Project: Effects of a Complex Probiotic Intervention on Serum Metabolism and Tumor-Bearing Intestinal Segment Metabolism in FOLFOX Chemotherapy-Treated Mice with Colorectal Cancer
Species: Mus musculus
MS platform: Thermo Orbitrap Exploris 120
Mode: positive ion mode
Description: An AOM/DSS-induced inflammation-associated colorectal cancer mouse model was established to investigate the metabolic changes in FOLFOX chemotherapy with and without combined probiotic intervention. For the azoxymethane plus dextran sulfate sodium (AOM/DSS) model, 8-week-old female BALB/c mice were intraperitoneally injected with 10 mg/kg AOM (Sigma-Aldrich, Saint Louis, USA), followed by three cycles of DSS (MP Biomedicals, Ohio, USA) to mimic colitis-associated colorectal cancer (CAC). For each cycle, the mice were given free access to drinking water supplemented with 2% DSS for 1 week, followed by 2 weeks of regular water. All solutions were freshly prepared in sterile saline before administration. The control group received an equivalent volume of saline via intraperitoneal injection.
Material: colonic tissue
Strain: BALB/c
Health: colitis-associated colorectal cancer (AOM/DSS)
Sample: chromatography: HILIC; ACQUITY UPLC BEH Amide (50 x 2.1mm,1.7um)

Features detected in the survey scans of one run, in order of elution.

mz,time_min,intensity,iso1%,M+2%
336.166,3.83,3.2e5,-,-
98.060,3.83,2.6e5,-,-
134.081,3.84,2.3e6,-,-
174.087,3.84,2.2e6,7,-
271.165,3.84,2.1e6,-,-
288.166,3.84,1.1e6,-,-
74.096,3.84,9.7e5,-,-
357.213,3.84,4.6e5,-,-
231.098,3.84,4.5e5,-,-
88.112,3.84,4.0e5,-,-
178.993,3.84,3.9e5,-,-
175.108,3.85,2.1e6,-,-
299.160,3.85,1.9e6,13,-
158.081,3.85,8.2e5,-,-
122.081,3.85,8.2e5,-,-
199.991,3.85,7.1e5,-,-
740.878,3.85,4.3e5,72,-
387.140,3.85,3.9e5,-,-
218.125,3.85,3.6e5,-,-
84.081,3.85,3.3e5,-,-
416.226,3.85,3.1e5,-,-
257.125,3.85,3.0e5,-,-
215.965,3.85,2.7e5,-,-
218.139,3.85,2.7e5,-,-
331.209,3.86,2.7e6,13,-
220.118,3.86,2.2e6,-,-
162.076,3.86,1.7e6,-,-
156.102,3.86,1.1e6,-,-
258.144,3.86,1.1e6,-,-
89.107,3.86,9.3e5,-,-
487.263,3.86,7.2e5,-,-
303.130,3.86,7.1e5,-,-
417.271,3.86,5.9e5,-,-
389.215,3.86,5.7e5,-,-
486.213,3.86,5.5e5,-,-
430.205,3.86,5.5e5,-,-
157.083,3.86,5.0e5,-,-
104.992,3.86,3.0e5,-,-
184.060,3.86,2.9e5,-,-
264.061,3.87,3.5e6,-,-
